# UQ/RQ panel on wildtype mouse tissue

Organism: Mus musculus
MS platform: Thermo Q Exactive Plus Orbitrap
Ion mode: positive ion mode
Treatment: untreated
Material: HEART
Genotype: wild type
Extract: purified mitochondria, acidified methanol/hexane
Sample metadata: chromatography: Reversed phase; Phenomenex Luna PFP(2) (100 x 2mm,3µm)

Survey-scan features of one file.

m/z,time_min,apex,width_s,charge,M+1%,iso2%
801.691,0.47,5.0e4,3,-,-,-
819.586,0.47,3.0e4,4,-,-,-
605.394,0.47,2.2e4,2,-,-,-
764.879,0.47,2.2e4,3,-,-,-
892.348,0.47,2.2e4,3,-,-,-
718.551,0.47,1.7e4,3,-,-,-
890.613,0.47,1.7e4,1,-,-,-
616.464,0.47,1.6e4,4,-,-,-
890.788,0.47,3.8e4,2,-,-,-
892.660,0.47,2.2e4,3,-,-,-
859.741,0.47,2.0e4,3,-,-,-
758.219,0.47,2.0e4,1,-,-,-
930.783,0.47,1.7e4,3,-,-,-
655.568,0.47,1.7e4,3,-,-,-
952.772,0.47,7.4e4,2,1,68,-
732.549,0.47,6.2e4,4,1,47,-
774.606,0.47,5.0e4,4,-,-,-
830.565,0.47,4.4e4,3,1,50,-
872.738,0.47,3.5e4,2,-,-,-
744.560,0.47,3.2e4,4,1,45,-
731.601,0.47,2.7e4,2,-,-,-
876.744,0.47,2.4e4,2,-,-,-
665.463,0.47,1.9e4,3,-,-,-
600.474,0.47,1.7e4,2,-,-,-
870.699,0.47,6.5e4,3,1,57,-
914.762,0.47,5.7e4,2,1,49,-
838.656,0.47,4.7e4,3,-,-,-
780.561,0.47,4.5e4,4,1,50,-
802.679,0.47,4.0e4,3,-,-,-
940.772,0.47,3.6e4,3,1,90,-
724.532,0.47,3.3e4,2,-,-,-
978.785,0.47,3.3e4,3,1,68,-
856.689,0.47,3.0e4,2,1,60,-
644.236,0.47,2.9e4,2,-,-,-
922.724,0.47,2.9e4,3,1,52,-
776.570,0.47,2.8e4,3,1,59,-
912.771,0.47,2.7e4,3,1,53,-
820.593,0.47,2.5e4,3,-,-,-
976.779,0.47,2.2e4,3,-,-,-
749.533,0.47,2.1e4,4,-,-,-
702.527,0.47,2.1e4,4,-,-,-
831.681,0.47,2.1e4,3,-,-,-
811.270,0.47,2.0e4,1,-,-,-
764.516,0.47,2.0e4,4,-,-,-
852.653,0.47,1.9e4,2,-,-,-
720.574,0.47,1.8e4,3,-,-,-
866.654,0.47,1.7e4,2,-,-,-
765.528,0.47,1.6e4,3,-,-,-
746.578,0.48,6.0e4,3,1,52,-
954.785,0.48,5.2e4,3,1,71,-
703.573,0.48,4.8e4,4,1,43,-
750.537,0.48,4.1e4,2,1,45,-
600.829,0.48,4.1e4,2,2,70,-
800.618,0.48,3.9e4,3,-,-,-
885.749,0.48,3.7e4,3,-,-,-
898.736,0.48,3.1e4,3,1,62,-
860.756,0.48,2.9e4,3,1,60,-
748.613,0.48,2.7e4,3,-,-,-
743.542,0.48,2.7e4,3,-,-,-
839.639,0.48,2.5e4,2,-,-,-
770.575,0.48,2.2e4,2,-,-,-
706.539,0.48,1.8e4,2,-,-,-
829.704,0.48,1.6e4,3,-,-,-
827.285,0.48,7.2e4,3,-,-,-
681.233,0.48,4.5e4,4,-,-,-
630.181,0.48,4.2e4,3,1,51,-
652.412,0.48,4.1e4,2,1,31,-
858.739,0.48,3.2e4,2,-,-,-
700.272,0.48,2.9e4,5,-,-,-
778.550,0.48,2.6e4,3,-,-,-
730.570,0.48,2.3e4,4,-,-,-
605.403,0.48,2.3e4,2,-,-,-
889.773,0.48,2.2e4,3,-,-,-
772.597,0.48,2.0e4,3,-,-,-
604.156,0.48,1.9e4,2,-,-,-
767.198,0.48,6.1e4,1,1,30,-
608.388,0.48,5.5e4,2,1,27,-
626.112,0.48,5.2e4,1,-,-,-
771.887,0.48,3.0e4,2,2,83,-
696.441,0.48,2.6e4,1,-,-,-
610.662,0.48,2.1e4,1,2,64,-
725.524,0.48,2.0e4,3,-,-,-
805.166,0.48,1.8e4,1,-,-,-
605.886,0.48,1.7e4,2,-,-,-
860.325,0.48,6.9e4,3,1,39,-
706.124,0.48,6.4e4,1,-,-,-
620.173,0.48,4.3e4,3,-,-,-
990.355,0.48,4.2e4,1,1,59,-
787.198,0.48,3.9e4,3,-,-,-
690.112,0.48,3.5e4,1,-,-,-
803.167,0.48,3.0e4,2,-,-,-
601.821,0.48,2.5e4,2,2,44,-
602.673,0.48,2.5e4,1,-,-,-
604.363,0.48,2.4e4,1,-,-,-
757.151,0.48,2.2e4,2,-,-,-
761.157,0.48,1.9e4,1,-,-,-
632.169,0.48,1.9e4,1,-,-,-
648.386,0.48,1.9e4,2,-,-,-
718.725,0.49,3.4e4,4,-,-,-
702.713,0.49,3.2e4,3,-,-,-
654.139,0.49,3.1e4,1,-,-,-
755.178,0.49,1.7e4,2,-,-,-
624.191,0.49,2.6e4,1,-,-,-
652.175,0.49,2.2e4,1,-,-,-
804.549,0.49,4.6e4,4,1,46,-
672.217,0.49,3.1e4,1,-,-,-
850.163,0.49,1.8e4,1,-,-,-
775.268,0.49,6.2e4,0,-,-,-
614.717,0.50,7.6e4,1,-,-,-
985.349,0.50,6.5e4,1,-,-,-
638.204,0.50,4.2e4,1,-,-,-
769.785,0.50,3.9e4,1,-,-,-
905.326,0.50,6.8e4,1,-,-,-
840.575,0.50,5.3e4,2,-,-,-
687.227,0.50,2.8e4,1,-,-,-
819.823,0.50,7.4e4,1,-,-,-
786.276,0.50,7.1e4,1,-,-,-
975.812,0.50,6.4e4,2,-,-,-
863.298,0.50,6.3e4,1,-,-,-
943.344,0.50,6.1e4,1,-,-,-
937.867,0.50,4.5e4,0,-,-,-
641.371,0.50,3.5e4,1,-,-,-
888.848,0.50,7.3e4,1,-,-,-
648.259,0.50,6.0e4,1,-,-,-
690.266,0.50,4.4e4,1,-,-,-
857.830,0.51,5.8e4,2,-,-,-
918.365,0.51,4.8e4,1,-,-,-
622.218,0.51,6.8e4,1,2,100,-
660.245,0.51,3.8e4,1,-,-,-
692.267,0.51,3.1e4,1,-,-,-
936.389,0.51,7.0e4,1,-,-,-
777.216,0.51,5.4e4,1,-,-,-
988.076,0.51,4.9e4,1,3,135,-
741.768,0.51,4.7e4,1,-,-,-
626.208,0.51,3.1e4,2,-,-,-
961.394,0.51,6.3e4,1,-,-,-
970.420,0.51,3.9e4,1,-,-,-
739.785,0.51,2.7e4,1,-,-,-
764.218,0.51,7.5e4,1,-,-,-
732.329,0.51,7.0e4,1,-,-,-
715.957,0.51,4.4e4,1,-,-,-
637.340,0.52,5.1e4,2,-,-,-
675.726,0.52,5.0e4,1,-,-,-
620.230,0.52,2.4e4,1,-,-,-
614.081,0.52,1.7e4,1,-,-,-
786.292,0.52,6.9e4,1,-,-,-
858.312,0.52,5.1e4,1,-,-,-
761.264,0.52,4.8e4,2,-,-,-
765.241,0.52,4.1e4,1,-,-,-
849.321,0.52,3.4e4,1,-,-,-
651.533,0.52,3.7e4,1,-,-,-
736.932,0.52,3.5e4,1,-,-,-
758.237,0.52,4.5e4,1,-,-,-
818.594,0.52,3.4e4,1,-,-,-
725.785,0.52,2.7e4,1,-,-,-
765.257,0.53,6.7e4,1,-,-,-
674.744,0.53,3.7e4,1,-,-,-
657.233,0.53,3.3e4,1,-,-,-
766.543,0.53,3.1e4,1,-,-,-
666.249,0.53,2.9e4,1,-,-,-
833.584,0.53,2.9e4,1,-,-,-
748.264,0.53,2.9e4,1,-,-,-
746.574,0.53,2.3e4,2,-,-,-
827.179,0.53,4.0e4,1,-,-,-
834.603,0.53,3.8e4,1,-,-,-
747.249,0.53,3.5e4,1,-,-,-
732.552,0.53,2.0e4,1,-,-,-
675.120,0.53,2.0e4,1,-,-,-
837.547,0.53,6.2e4,2,1,51,-
926.757,0.53,4.3e4,1,-,-,-
604.538,0.53,2.8e4,1,-,-,-
724.299,0.53,6.6e4,1,-,-,-
802.320,0.53,3.3e4,1,-,-,-
600.278,0.53,2.7e4,0,-,-,-
678.207,0.53,2.1e4,1,-,-,-
944.367,0.54,6.9e4,1,1,60,-
774.182,0.54,6.5e4,1,-,-,-
850.230,0.54,6.5e4,1,-,-,-
864.351,0.54,4.7e4,1,-,-,-
868.330,0.54,4.6e4,1,-,-,-
852.227,0.54,4.4e4,1,-,-,-
709.275,0.54,2.5e4,1,-,-,-
669.157,0.54,2.2e4,1,-,-,-
634.454,0.54,1.8e4,1,-,-,-
788.317,0.54,6.0e4,1,-,-,-
621.179,0.54,5.6e4,1,-,-,-
758.219,0.54,5.4e4,1,-,-,-
722.236,0.54,4.2e4,1,-,-,-
966.350,0.54,3.2e4,1,-,-,-
670.235,0.54,2.7e4,1,-,-,-
690.176,0.54,2.5e4,1,-,-,-
695.131,0.54,2.4e4,1,-,-,-
637.122,0.54,2.2e4,1,-,-,-
796.167,0.54,2.0e4,1,-,-,-
656.242,0.54,1.6e4,1,-,-,-
618.136,0.54,6.9e4,1,-,-,-
804.306,0.54,6.8e4,1,-,-,-
688.180,0.54,5.8e4,1,-,-,-
700.175,0.54,5.3e4,1,-,-,-
636.108,0.54,4.5e4,1,-,-,-
679.290,0.54,4.0e4,1,-,-,-
672.198,0.54,3.7e4,1,-,-,-
620.135,0.54,3.2e4,1,-,-,-
650.209,0.54,2.9e4,1,-,-,-
674.285,0.54,2.5e4,1,-,-,-
828.550,0.54,2.5e4,1,-,-,-
702.169,0.54,2.4e4,1,-,-,-
730.238,0.54,2.2e4,1,-,-,-
826.280,0.54,2.2e4,1,-,-,-
676.282,0.54,1.8e4,1,-,-,-
628.173,0.54,1.7e4,1,-,-,-
626.163,0.54,3.9e4,1,-,-,-
726.106,0.54,2.7e4,1,-,-,-
764.147,0.54,2.5e4,1,-,-,-
692.073,0.54,2.4e4,1,-,-,-
807.153,0.54,2.2e4,1,-,-,-
607.192,0.54,2.0e4,1,-,-,-
663.153,0.54,1.9e4,1,-,-,-
643.097,0.54,1.7e4,1,-,-,-
677.112,0.54,1.7e4,2,-,-,-
602.166,0.54,1.7e4,1,-,-,-
691.154,0.54,1.6e4,1,-,-,-
627.159,0.55,2.6e4,1,-,-,-
814.528,0.55,2.5e4,2,-,-,-
645.100,0.55,1.8e4,1,-,-,-
693.092,0.55,1.6e4,1,-,-,-
716.029,0.56,2.2e4,1,-,-,-
718.025,0.56,2.2e4,1,-,-,-
720.022,0.56,1.9e4,1,-,-,-
713.067,0.56,6.7e4,1,-,-,-
711.070,0.56,6.3e4,1,-,-,-
715.064,0.56,5.4e4,1,-,-,-
717.061,0.56,3.3e4,1,-,-,-
661.245,0.56,1.6e4,1,-,-,-
709.076,0.56,3.0e4,1,-,-,-
684.205,0.57,2.0e4,2,-,-,-
812.524,0.59,3.8e4,3,-,-,-
684.200,0.60,3.2e4,2,-,-,-
813.527,0.60,2.2e4,3,-,-,-
833.243,0.61,1.8e4,5,-,-,-
730.395,0.61,4.5e4,2,1,50,-
688.347,0.62,4.6e4,3,1,32,17
789.550,0.62,2.7e4,3,-,-,-
907.608,0.62,2.0e4,5,1,50,-
926.523,0.63,1.6e4,6,-,-,-
816.707,0.63,4.4e4,3,-,-,-
941.485,0.63,1.7e4,6,-,-,-
764.505,0.63,1.6e4,1,-,-,-
838.540,0.63,3.1e4,7,-,-,-
708.502,0.63,2.1e4,4,1,43,-
742.542,0.63,2.0e4,3,-,-,-
784.586,0.64,4.0e4,3,-,-,-
605.214,0.64,2.1e4,4,-,-,-
719.463,0.64,1.7e4,2,2,84,-
741.482,0.64,1.7e4,3,2,68,-
678.474,0.64,2.0e4,3,-,-,-
620.442,0.64,2.0e4,4,-,-,-
834.240,0.64,2.0e4,7,-,-,-
610.180,0.64,2.4e4,5,-,-,-
684.189,0.65,4.6e4,3,-,-,-
613.206,0.65,2.5e4,3,-,-,-
783.406,0.65,4.5e4,2,1,30,-
732.546,0.65,2.0e4,2,-,-,-
817.697,0.65,1.7e4,1,-,-,-
621.347,0.66,2.7e4,2,-,-,-
697.453,0.66,1.9e4,3,2,61,-
616.465,0.66,1.9e4,4,-,-,-
645.309,0.66,1.8e4,2,1,44,-
634.456,0.66,1.9e4,8,-,-,-
813.675,0.67,3.2e4,54,-,-,-
742.379,0.67,3.1e4,2,1,46,-
958.628,0.67,2.6e4,3,1,46,31
957.624,0.67,2.3e4,2,-,-,-
986.656,0.67,2.1e4,3,1,45,-
870.591,0.67,2.1e4,2,-,-,-
796.564,0.67,1.6e4,5,1,53,-
912.642,0.67,3.0e4,4,-,-,-
789.618,0.68,6.2e4,5,-,-,-
913.631,0.68,3.4e4,3,-,-,-
911.622,0.68,5.2e4,1,-,-,-
984.640,0.68,3.7e4,3,1,54,-
811.423,0.69,1.8e4,1,-,-,-
667.356,0.69,1.6e4,1,-,-,-
745.265,0.69,2.5e4,2,1,33,36
637.320,0.69,2.0e4,2,-,-,-
792.405,0.70,4.0e4,2,1,43,-
717.331,0.70,2.9e4,2,-,-,-
721.288,0.70,2.4e4,2,1,41,-
785.415,0.70,2.0e4,2,-,-,-
822.360,0.70,1.8e4,2,1,44,69
831.399,0.70,1.8e4,1,-,-,-
729.295,0.70,1.6e4,2,-,-,-
669.333,0.70,6.4e4,2,1,59,-
759.226,0.70,6.1e4,5,-,-,-
814.543,0.70,5.5e4,1,-,-,-
763.612,0.70,5.3e4,5,-,-,-
661.315,0.70,3.0e4,2,1,28,-
655.354,0.70,3.0e4,2,1,42,-
688.180,0.70,2.8e4,2,1,56,-
732.550,0.70,2.5e4,6,-,-,-
698.121,0.70,2.3e4,2,1,52,-
601.221,0.70,2.1e4,2,-,-,-
709.283,0.70,1.7e4,2,-,-,-
762.227,0.70,1.6e4,2,-,-,-
686.197,0.70,5.0e4,7,1,50,-
619.182,0.70,3.2e4,3,-,-,-
600.218,0.70,2.6e4,2,-,-,-
657.364,0.70,2.5e4,2,1,58,-
786.393,0.70,2.4e4,2,-,-,-
785.577,0.70,2.2e4,6,-,-,-
677.288,0.70,2.1e4,2,-,-,-
753.300,0.70,1.9e4,2,1,40,-
744.284,0.70,1.6e4,2,-,-,-
832.595,0.70,5.1e4,25,1,51,-
926.756,0.70,3.5e4,36,1,63,-
696.115,0.70,2.8e4,2,-,-,-
713.316,0.70,2.7e4,1,-,-,-
715.286,0.70,2.4e4,2,-,-,-
817.687,0.70,2.2e4,1,-,-,-
902.743,0.70,2.1e4,4,-,-,-
641.168,0.70,1.9e4,1,-,-,-
655.231,0.70,1.8e4,1,-,-,-
816.698,0.71,6.7e4,7,-,-,-
648.206,0.71,5.5e4,2,1,31,-
640.168,0.71,5.0e4,3,1,45,-
621.212,0.71,4.5e4,2,-,-,-
743.270,0.71,3.8e4,2,-,-,-
834.615,0.71,3.2e4,13,-,-,-
761.226,0.71,3.0e4,3,-,-,-
626.216,0.71,2.7e4,2,-,-,-
979.581,0.71,2.5e4,2,-,-,-
874.732,0.71,2.1e4,5,-,-,-
673.331,0.71,1.9e4,3,-,-,-
838.552,0.71,1.8e4,1,-,-,-
634.449,0.71,1.8e4,1,-,-,-
690.189,0.71,1.7e4,2,-,-,-
780.558,0.71,1.7e4,5,1,55,-
932.526,0.71,1.6e4,4,-,-,-
632.227,0.71,7.2e4,2,1,29,-
812.618,0.71,5.7e4,6,-,-,-
828.541,0.71,5.0e4,5,1,53,-
760.221,0.71,3.6e4,221,-,-,-
624.197,0.71,2.6e4,3,1,56,-
688.172,0.71,2.2e4,1,-,-,-
702.149,0.71,1.9e4,1,-,-,-
833.258,0.71,1.9e4,3,3,141,-
622.201,0.71,4.7e4,3,-,-,-
638.247,0.71,4.0e4,2,-,-,-
833.244,0.71,2.0e4,6,-,-,-
931.524,0.71,3.2e4,4,-,-,-
608.220,0.71,3.2e4,3,1,27,-
620.187,0.71,3.2e4,3,-,-,-
804.552,0.71,2.4e4,4,-,-,-
614.164,0.71,2.2e4,2,-,-,-
649.210,0.71,2.1e4,1,-,-,-
928.770,0.71,2.0e4,8,1,43,-
824.556,0.71,1.9e4,3,1,45,-
886.762,0.71,1.6e4,5,-,-,-
606.217,0.72,2.5e4,3,-,-,-
634.225,0.72,1.6e4,3,-,-,-
610.245,0.72,3.3e4,1,-,-,-
885.551,0.72,2.4e4,5,1,58,-
654.236,0.72,2.0e4,1,-,-,-
660.152,0.72,1.9e4,1,-,-,-
804.561,0.72,1.6e4,1,-,-,-
859.529,0.73,1.9e4,6,-,-,-
662.162,0.73,1.7e4,3,-,-,-
813.547,0.73,3.1e4,9,-,-,-
844.505,0.73,1.6e4,2,-,-,-
858.516,0.74,1.9e4,5,-,-,-
604.214,0.74,3.9e4,4,-,-,-
830.511,0.74,3.4e4,3,1,48,-
947.500,0.74,2.3e4,3,-,-,-
610.185,0.74,1.8e4,2,1,61,-
620.196,0.75,1.6e4,2,-,-,-
642.176,0.76,2.0e4,3,-,-,-
817.679,0.76,1.8e4,3,-,-,-
610.171,0.77,2.0e4,2,-,-,-
619.194,0.77,1.7e4,3,-,-,-
607.300,0.77,2.8e4,3,-,-,-
833.596,0.78,2.2e4,11,-,-,-
611.317,0.79,1.6e4,4,-,-,-
612.309,0.80,5.2e4,5,-,-,-
661.236,0.80,2.7e4,5,-,-,-
610.315,0.80,4.5e4,5,-,-,-
659.236,0.80,3.6e4,5,-,-,-
648.282,0.80,2.9e4,4,-,-,-
890.590,0.80,1.7e4,1,-,-,-
864.561,0.80,1.6e4,4,-,-,-
776.560,0.80,1.6e4,3,-,-,-
652.294,0.80,6.1e4,5,1,35,-
789.553,0.80,4.2e4,5,-,-,-
638.303,0.80,3.4e4,4,-,-,-
630.277,0.80,1.7e4,3,-,-,-
622.265,0.81,3.5e4,5,-,-,-
813.544,0.81,3.4e4,2,-,-,-
668.267,0.81,2.2e4,5,-,-,-
623.257,0.81,1.7e4,3,-,-,-
660.236,0.81,5.1e4,5,-,-,-
613.312,0.81,1.9e4,5,-,-,-
